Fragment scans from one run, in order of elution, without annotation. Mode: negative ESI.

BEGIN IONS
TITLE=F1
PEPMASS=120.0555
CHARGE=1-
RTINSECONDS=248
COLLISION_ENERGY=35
120.056 100
79.029 4
103.919 2
65.013 2
61.987 2
65.997 2
END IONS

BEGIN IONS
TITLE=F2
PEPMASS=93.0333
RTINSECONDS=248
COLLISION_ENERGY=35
93.033 100
66.034 4
73.010 4
65.013 3
65.039 2
74.990 2
65.997 1
END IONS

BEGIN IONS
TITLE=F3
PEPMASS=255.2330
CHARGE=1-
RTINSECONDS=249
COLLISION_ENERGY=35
255.233 100
END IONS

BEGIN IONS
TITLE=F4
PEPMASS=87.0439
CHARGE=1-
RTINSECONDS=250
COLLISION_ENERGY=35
87.044 100
59.291 2
65.345 2
71.069 2
77.530 2
65.306 2
62.508 2
62.675 2
END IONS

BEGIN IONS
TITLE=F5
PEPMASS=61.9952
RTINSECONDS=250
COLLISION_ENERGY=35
61.987 100
61.995 32
60.992 1
END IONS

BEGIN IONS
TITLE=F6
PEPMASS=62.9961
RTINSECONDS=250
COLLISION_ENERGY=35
62.996 100
60.992 1
END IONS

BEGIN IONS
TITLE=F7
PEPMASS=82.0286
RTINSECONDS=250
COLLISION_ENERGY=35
82.029 100
65.997 12
66.009 10
64.018 7
50.896 3
END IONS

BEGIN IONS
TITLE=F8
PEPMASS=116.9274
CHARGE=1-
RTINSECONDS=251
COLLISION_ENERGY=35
116.927 100
99.925 21
73.028 4
90.009 2
58.044 1
69.975 1
104.918 1
55.057 1
111.106 1
END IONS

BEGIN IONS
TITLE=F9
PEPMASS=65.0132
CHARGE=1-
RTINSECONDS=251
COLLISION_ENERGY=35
65.013 100
64.006 2
64.969 1
63.961 1
END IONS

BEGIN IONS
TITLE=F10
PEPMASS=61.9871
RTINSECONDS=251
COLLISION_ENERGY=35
61.987 100
61.995 32
60.992 1
END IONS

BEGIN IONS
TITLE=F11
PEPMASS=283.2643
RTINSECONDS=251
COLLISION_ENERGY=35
283.264 100
END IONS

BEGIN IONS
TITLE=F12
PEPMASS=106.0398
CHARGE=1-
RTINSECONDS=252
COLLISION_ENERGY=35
106.040 100
65.013 14
64.018 11
59.995 1
79.029 1
94.990 1
END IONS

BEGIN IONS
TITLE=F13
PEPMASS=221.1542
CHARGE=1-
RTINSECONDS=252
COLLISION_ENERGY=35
221.154 100
56.995 2
164.084 1
207.139 1
123.901 1
177.091 1
177.055 1
205.123 1
59.013 1
72.969 1
END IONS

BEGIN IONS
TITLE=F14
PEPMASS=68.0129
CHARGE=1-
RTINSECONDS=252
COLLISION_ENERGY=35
68.013 100
50.002 42
65.997 4
56.985 2
59.810 2
55.019 2
59.207 2
53.828 1
60.085 1
63.340 1
END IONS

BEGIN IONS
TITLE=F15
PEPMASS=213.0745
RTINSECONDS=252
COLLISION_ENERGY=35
213.078 100
64.969 20
149.116 11
63.961 10
147.100 7
142.004 5
141.001 4
93.053 4
92.049 3
136.043 3
END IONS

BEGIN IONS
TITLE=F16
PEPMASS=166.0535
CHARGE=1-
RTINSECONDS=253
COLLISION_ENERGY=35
166.054 100
79.956 49
80.964 4
END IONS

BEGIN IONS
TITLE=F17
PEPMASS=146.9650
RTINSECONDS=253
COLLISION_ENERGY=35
61.987 100
119.024 3
END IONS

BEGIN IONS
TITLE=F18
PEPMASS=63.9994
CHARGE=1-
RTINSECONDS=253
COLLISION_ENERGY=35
63.991 100
63.999 34
63.961 4
62.996 1
END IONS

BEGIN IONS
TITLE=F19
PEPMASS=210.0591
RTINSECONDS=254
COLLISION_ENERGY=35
210.059 100
141.001 71
156.012 61
64.969 17
63.961 15
92.049 9
183.067 5
156.056 3
192.903 2
178.014 2
END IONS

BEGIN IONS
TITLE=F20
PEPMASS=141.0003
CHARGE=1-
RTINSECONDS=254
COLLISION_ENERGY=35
74.993 100
141.001 69
63.961 59
75.022 11
135.165 11
55.905 11
50.980 10
118.119 10
117.018 9
55.042 9
END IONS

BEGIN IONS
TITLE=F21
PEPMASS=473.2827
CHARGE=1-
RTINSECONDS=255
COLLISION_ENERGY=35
473.283 100
205.159 6
457.253 5
342.343 1
63.944 1
94.947 1
157.948 1
168.090 1
END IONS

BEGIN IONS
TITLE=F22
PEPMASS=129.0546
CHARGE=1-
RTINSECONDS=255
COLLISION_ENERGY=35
129.054 100
111.044 76
65.013 51
56.904 37
END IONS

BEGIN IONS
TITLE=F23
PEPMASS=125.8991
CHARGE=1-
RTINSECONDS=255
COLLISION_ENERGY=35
125.899 100
96.070 3
50.945 3
70.930 3
END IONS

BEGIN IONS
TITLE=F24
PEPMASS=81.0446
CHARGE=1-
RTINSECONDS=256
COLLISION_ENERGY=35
81.045 100
65.013 18
64.018 5
78.958 1
END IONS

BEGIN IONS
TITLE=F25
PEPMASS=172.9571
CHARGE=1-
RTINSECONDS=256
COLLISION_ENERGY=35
154.947 100
172.957 42
90.970 6
132.056 4
71.013 3
91.029 3
155.946 3
111.044 3
94.980 2
83.049 2
END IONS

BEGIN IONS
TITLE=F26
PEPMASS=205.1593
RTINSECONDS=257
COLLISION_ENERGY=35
205.159 100
56.995 7
166.054 4
59.984 1
79.956 1
189.128 1
61.987 1
END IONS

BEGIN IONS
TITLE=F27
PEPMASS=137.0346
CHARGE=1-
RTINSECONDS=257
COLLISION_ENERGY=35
93.045 100
137.035 18
79.956 5
66.034 3
END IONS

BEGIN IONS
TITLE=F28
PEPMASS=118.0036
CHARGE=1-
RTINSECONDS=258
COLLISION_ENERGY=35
118.004 100
100.925 29
91.029 24
65.013 18
64.018 16
65.997 10
END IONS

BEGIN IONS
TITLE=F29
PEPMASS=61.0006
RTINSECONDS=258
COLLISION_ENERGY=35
60.992 100
END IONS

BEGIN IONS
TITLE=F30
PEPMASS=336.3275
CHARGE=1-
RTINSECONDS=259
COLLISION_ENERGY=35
336.328 100
219.810 8
274.881 5
58.029 5
254.907 3
318.889 2
244.293 2
263.090 2
206.099 2
324.269 2
END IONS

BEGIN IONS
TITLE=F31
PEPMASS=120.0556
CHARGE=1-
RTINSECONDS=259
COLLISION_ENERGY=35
120.056 100
61.987 7
79.029 5
65.998 3
80.891 2
76.078 2
END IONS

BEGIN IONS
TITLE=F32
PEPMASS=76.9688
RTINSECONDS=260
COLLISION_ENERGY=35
76.969 100
59.966 4
59.984 3
END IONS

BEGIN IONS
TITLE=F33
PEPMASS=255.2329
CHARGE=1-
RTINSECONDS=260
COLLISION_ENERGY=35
255.233 100
END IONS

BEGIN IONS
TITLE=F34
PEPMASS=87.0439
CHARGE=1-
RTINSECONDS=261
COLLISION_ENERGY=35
87.044 100
74.883 3
76.954 2
82.912 2
END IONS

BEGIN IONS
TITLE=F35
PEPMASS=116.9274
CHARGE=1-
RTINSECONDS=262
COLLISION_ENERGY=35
116.927 100
99.925 20
90.009 4
73.028 3
87.044 1
END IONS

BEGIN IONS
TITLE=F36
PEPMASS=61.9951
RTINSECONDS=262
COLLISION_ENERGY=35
61.987 100
61.995 32
60.992 1
END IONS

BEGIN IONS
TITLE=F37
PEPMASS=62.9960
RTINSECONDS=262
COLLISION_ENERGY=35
62.996 100
END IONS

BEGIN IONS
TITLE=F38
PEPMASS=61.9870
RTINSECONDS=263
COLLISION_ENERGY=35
61.987 100
61.995 31
60.992 1
END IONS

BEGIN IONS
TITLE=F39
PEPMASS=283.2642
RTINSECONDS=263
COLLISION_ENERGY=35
283.264 100
END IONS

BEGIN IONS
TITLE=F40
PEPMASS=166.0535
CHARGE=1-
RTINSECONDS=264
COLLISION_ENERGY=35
166.054 100
79.956 47
80.964 4
END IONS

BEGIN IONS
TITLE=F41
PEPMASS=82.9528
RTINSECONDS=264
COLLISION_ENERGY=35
82.953 100
66.958 5
END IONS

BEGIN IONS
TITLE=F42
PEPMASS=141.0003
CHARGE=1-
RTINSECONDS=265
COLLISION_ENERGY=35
74.993 100
63.961 57
141.001 47
110.989 11
114.009 11
66.061 10
END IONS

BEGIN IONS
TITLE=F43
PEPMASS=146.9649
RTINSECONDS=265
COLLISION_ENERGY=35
61.987 100
119.024 2
END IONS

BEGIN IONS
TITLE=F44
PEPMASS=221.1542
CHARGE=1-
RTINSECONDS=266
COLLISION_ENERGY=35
221.154 100
56.995 1
164.084 1
207.139 1
123.901 1
121.029 1
177.091 1
114.937 1
153.166 1
167.928 1
END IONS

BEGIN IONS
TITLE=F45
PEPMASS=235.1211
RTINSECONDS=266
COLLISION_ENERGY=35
235.121 100
177.091 30
218.095 14
220.098 5
217.110 4
217.087 4
207.139 3
220.147 3
190.099 2
149.097 1
END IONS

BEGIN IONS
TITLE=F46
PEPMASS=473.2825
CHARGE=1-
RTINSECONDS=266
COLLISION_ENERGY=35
473.283 100
205.159 7
457.252 4
219.205 3
61.987 1
302.036 1
159.813 1
455.803 1
51.936 1
END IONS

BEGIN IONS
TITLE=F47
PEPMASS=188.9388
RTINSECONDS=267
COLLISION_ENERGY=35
56.995 100
188.939 98
59.984 17
106.040 5
162.960 5
83.049 4
82.953 4
147.067 4
120.056 4
65.013 3
END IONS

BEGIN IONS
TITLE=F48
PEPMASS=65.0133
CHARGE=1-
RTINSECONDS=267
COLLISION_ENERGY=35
65.013 100
64.969 2
64.006 2
END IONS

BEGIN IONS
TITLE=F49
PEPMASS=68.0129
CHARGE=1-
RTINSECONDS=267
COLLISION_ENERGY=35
68.013 100
50.002 38
65.997 2
63.298 2
52.316 2
56.973 1
62.922 1
58.446 1
52.004 1
END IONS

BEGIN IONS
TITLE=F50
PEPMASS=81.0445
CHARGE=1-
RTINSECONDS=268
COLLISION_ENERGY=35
81.045 100
65.013 18
64.018 4
78.958 2
END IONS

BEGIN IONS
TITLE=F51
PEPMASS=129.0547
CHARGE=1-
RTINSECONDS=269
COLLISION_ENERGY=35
129.055 100
68.289 48
65.605 47
68.520 46
105.843 46
61.905 45
88.233 41
53.556 40
END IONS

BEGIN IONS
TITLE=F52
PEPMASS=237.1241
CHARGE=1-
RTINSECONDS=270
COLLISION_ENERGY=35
237.124 100
193.134 8
219.130 3
150.128 1
158.808 1
137.071 1
59.048 1
192.942 1
164.826 1
182.831 1
END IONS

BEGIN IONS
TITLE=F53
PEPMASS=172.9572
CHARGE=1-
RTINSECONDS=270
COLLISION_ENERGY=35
154.947 100
172.957 36
90.970 7
132.056 5
146.035 3
94.979 3
127.112 3
155.946 3
129.055 2
91.029 2
END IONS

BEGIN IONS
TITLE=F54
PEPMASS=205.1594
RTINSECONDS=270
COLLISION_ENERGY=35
205.159 100
56.995 6
166.054 4
59.984 2
189.128 1
72.969 1
79.956 1
END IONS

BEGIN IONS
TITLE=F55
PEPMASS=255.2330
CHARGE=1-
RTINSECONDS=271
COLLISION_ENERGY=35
255.233 100
END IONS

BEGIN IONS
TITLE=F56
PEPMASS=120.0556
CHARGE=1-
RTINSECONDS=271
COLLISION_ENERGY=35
120.056 100
79.029 4
61.987 4
65.013 3
103.919 2
93.034 2
94.042 2
65.997 2
END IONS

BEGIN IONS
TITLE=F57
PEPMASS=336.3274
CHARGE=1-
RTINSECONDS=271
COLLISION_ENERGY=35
336.328 100
274.881 5
58.029 4
318.890 3
254.907 3
288.815 2
302.013 2
255.152 2
END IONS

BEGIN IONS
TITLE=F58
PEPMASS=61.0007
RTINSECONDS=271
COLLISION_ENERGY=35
60.992 100
END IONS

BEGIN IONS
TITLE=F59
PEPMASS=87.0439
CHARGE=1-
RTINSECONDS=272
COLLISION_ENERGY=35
87.044 100
68.841 3
END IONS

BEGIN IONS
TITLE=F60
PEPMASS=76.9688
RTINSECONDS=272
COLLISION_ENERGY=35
76.969 100
59.984 6
59.966 3
END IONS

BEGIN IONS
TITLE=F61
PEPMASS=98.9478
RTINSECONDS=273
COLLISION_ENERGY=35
98.948 100
82.953 2
65.924 1
END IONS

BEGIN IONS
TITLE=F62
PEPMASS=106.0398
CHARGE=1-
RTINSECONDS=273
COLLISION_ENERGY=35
106.040 100
65.013 15
64.018 9
59.995 2
69.014 1
65.965 1
END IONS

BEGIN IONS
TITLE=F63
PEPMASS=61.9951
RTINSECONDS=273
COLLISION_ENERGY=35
61.987 100
61.995 29
60.992 1
END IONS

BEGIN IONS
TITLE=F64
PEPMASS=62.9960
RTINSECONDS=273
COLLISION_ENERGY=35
62.996 100
END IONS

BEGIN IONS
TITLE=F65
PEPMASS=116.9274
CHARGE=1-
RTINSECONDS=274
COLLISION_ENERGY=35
116.927 100
99.925 18
73.028 3
90.009 2
62.969 1
62.948 1
END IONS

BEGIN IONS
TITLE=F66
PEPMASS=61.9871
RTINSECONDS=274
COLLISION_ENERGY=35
61.987 100
61.995 30
END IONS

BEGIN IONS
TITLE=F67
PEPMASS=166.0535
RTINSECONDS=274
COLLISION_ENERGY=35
166.054 100
79.956 46
80.964 4
END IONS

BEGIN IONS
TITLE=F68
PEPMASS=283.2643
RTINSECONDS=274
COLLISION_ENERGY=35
283.264 100
END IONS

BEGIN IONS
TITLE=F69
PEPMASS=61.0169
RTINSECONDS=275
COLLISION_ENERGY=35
60.992 100
END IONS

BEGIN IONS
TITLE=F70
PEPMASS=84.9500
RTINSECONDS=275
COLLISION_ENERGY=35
84.950 100
68.955 5
END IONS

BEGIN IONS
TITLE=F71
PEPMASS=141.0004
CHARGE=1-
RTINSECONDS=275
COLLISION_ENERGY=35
74.993 100
141.001 70
63.961 56
66.044 12
89.871 11
END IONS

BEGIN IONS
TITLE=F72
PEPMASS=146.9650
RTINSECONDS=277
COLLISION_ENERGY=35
61.987 100
119.024 2
END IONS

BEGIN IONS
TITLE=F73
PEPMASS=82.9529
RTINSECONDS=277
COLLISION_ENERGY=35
82.953 100
66.958 5
END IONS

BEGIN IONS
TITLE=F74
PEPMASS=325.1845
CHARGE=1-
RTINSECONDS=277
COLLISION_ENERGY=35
325.185 100
183.012 17
184.019 3
224.284 2
197.028 2
79.065 1
149.012 1
89.909 1
320.832 1
60.999 1
END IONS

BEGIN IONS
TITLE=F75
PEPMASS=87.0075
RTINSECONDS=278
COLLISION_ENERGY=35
87.008 100
75.886 16
63.023 15
63.048 14
END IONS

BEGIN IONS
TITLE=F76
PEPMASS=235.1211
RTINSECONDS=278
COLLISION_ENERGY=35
235.121 100
177.091 32
218.095 14
220.098 5
217.110 5
217.087 4
207.138 3
220.147 2
216.103 2
190.099 1
END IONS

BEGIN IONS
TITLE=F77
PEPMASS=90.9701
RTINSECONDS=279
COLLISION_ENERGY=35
90.970 100
74.990 78
50.002 48
75.961 13
59.966 10
64.018 8
65.013 6
80.057 4
END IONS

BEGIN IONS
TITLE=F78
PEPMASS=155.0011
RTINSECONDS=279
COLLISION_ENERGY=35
155.001 100
92.049 76
96.959 38
79.980 7
78.972 7
73.028 2
END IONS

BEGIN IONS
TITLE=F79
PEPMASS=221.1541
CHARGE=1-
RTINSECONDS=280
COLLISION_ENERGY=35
221.154 100
56.995 2
207.138 1
164.083 1
127.076 1
123.901 1
72.968 1
114.937 1
59.984 1
101.100 1
END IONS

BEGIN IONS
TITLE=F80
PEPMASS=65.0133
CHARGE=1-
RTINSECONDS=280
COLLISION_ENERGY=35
65.013 100
64.005 3
64.969 2
63.961 1
END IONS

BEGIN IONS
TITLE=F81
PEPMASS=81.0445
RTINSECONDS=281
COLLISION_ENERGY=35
81.045 100
65.013 19
64.018 5
END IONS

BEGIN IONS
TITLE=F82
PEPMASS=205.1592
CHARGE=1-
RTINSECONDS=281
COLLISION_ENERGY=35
205.159 100
56.995 6
166.054 4
59.984 2
189.128 1
72.969 1
79.956 1
END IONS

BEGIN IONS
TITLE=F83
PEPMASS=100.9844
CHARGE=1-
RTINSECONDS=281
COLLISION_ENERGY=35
56.995 100
58.029 63
84.950 54
60.992 52
74.094 25
END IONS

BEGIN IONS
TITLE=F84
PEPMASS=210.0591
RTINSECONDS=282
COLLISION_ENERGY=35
210.059 100
141.001 83
156.012 70
64.969 15
63.961 15
92.049 9
192.903 3
146.097 2
183.067 2
134.027 2
END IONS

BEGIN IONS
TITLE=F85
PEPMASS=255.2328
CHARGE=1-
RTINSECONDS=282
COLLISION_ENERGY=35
255.233 100
219.802 1
END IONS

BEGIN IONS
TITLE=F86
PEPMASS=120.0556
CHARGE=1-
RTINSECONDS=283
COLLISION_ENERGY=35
120.056 100
61.987 6
79.029 4
65.997 3
103.919 3
65.013 3
59.902 2
END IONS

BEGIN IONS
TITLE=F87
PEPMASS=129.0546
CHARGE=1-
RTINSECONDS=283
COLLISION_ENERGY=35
129.055 100
85.028 76
62.004 45
60.088 43
65.013 41
77.877 41
END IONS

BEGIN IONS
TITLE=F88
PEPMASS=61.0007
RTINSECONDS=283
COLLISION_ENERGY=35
60.992 100
END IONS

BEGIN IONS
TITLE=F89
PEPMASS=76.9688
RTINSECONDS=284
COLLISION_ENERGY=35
76.969 100
59.984 5
59.966 3
END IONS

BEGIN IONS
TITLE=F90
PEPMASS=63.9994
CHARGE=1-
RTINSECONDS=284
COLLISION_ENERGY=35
63.991 100
64.000 30
63.961 4
62.996 2
END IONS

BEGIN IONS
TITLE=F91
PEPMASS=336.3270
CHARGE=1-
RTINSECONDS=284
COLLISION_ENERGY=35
336.328 100
274.882 4
58.029 3
254.907 3
318.888 3
200.929 2
127.944 2
307.913 2
286.311 2
END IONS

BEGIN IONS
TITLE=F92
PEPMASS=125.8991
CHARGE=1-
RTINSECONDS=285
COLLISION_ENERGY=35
125.899 100
123.999 3
88.041 3
84.901 3
87.117 3
53.037 3
END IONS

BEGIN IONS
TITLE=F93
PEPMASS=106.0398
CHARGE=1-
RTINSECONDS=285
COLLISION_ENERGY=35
106.040 100
65.013 15
64.018 10
59.995 2
79.029 1
END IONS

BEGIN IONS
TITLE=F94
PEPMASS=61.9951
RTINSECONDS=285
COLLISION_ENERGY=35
61.987 100
61.995 29
END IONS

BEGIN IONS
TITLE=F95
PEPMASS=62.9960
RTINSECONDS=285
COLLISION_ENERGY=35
62.996 100
60.992 1
END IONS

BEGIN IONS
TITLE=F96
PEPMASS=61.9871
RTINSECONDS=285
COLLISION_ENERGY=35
61.987 100
61.995 28
END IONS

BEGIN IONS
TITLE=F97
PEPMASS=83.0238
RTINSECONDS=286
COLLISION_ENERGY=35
83.024 100
66.958 14
END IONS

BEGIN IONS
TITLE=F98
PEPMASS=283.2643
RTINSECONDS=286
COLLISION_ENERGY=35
283.264 100
END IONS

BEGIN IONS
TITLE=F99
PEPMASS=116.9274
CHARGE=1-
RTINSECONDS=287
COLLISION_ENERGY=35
116.927 100
99.925 19
73.028 3
71.049 1
90.009 1
54.064 1
73.885 1
END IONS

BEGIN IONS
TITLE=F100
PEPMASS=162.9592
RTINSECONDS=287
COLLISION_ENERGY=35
56.995 100
122.967 39
140.977 27
121.051 12
61.987 9
162.959 8
136.051 5
82.040 4
135.044 3
120.043 2
END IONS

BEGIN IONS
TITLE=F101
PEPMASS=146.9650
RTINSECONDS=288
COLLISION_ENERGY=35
61.987 100
END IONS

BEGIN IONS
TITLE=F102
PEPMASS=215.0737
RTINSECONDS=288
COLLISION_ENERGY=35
215.074 100
66.965 22
149.116 12
65.957 10
147.100 7
144.000 5
144.008 4
142.996 3
171.102 3
93.053 3
END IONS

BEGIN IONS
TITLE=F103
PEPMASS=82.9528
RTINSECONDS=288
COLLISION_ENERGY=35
82.953 100
66.958 6
END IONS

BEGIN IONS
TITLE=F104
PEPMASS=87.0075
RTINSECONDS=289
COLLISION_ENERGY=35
87.008 100
71.745 9
65.964 9
58.575 8
53.872 8
52.737 8
79.559 8
68.737 8
55.711 7
66.158 7
END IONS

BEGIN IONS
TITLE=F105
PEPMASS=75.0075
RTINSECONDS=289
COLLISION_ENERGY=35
75.008 100
59.966 21
64.755 5
68.345 4
57.992 4
56.297 4
67.969 4
65.548 3
END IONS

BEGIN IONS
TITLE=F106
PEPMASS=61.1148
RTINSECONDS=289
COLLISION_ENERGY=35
60.992 100
END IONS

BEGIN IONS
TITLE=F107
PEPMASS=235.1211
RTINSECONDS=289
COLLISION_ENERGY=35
235.121 100
177.091 32
218.095 12
220.097 5
217.111 4
207.139 4
217.087 4
190.099 2
220.146 2
216.103 1
END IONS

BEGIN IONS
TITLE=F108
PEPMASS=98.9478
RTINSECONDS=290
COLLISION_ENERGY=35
98.948 100
82.953 2
54.041 1
END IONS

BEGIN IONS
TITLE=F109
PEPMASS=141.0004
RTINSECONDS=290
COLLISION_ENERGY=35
74.993 100
63.961 78
141.001 65
93.034 11
137.882 9
66.975 9
END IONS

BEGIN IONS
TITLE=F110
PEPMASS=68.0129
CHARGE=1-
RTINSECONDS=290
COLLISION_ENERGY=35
68.013 100
50.002 35
59.619 2
57.267 2
50.381 2
56.327 2
56.545 1
END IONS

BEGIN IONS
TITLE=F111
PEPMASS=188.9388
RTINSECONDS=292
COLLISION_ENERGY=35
188.939 100
56.995 91
59.984 19
147.067 6
106.040 5
162.959 5
162.067 3
116.916 2
142.840 2
82.040 2
END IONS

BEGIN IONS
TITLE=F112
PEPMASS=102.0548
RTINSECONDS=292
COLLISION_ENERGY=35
102.055 100
61.987 77
73.028 74
53.063 6
END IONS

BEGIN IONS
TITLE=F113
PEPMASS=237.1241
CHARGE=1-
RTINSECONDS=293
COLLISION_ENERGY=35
237.124 100
193.134 6
220.113 2
150.128 1
205.236 1
104.026 1
END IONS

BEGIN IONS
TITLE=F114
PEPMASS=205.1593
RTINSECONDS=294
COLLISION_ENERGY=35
205.159 100
56.995 7
166.054 3
59.984 1
189.128 1
72.968 1
END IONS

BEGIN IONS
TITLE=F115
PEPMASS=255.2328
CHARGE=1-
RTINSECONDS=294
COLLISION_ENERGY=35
255.233 100
219.027 1
END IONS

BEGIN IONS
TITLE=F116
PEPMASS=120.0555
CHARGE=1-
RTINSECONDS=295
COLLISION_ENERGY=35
120.056 100
61.987 10
103.919 6
79.029 5
65.013 5
END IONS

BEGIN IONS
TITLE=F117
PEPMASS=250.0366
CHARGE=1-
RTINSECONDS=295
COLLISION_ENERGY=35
166.053 100
61.987 26
226.961 24
142.112 21
108.052 20
END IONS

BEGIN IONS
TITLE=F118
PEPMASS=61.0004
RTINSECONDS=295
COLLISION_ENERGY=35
60.992 100
END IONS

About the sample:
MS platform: Q Exactive
Dose: 90 nM
Method: HILIC negative mode DDA
Latitude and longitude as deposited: 48.15 N, 123.01 W
Treatment: 13C7,15N-labelled homarine
Setting: Puget Sound seawater, 8 m depth, summer
Time: 6 hours
Material: marine particulate matter on filter
Study: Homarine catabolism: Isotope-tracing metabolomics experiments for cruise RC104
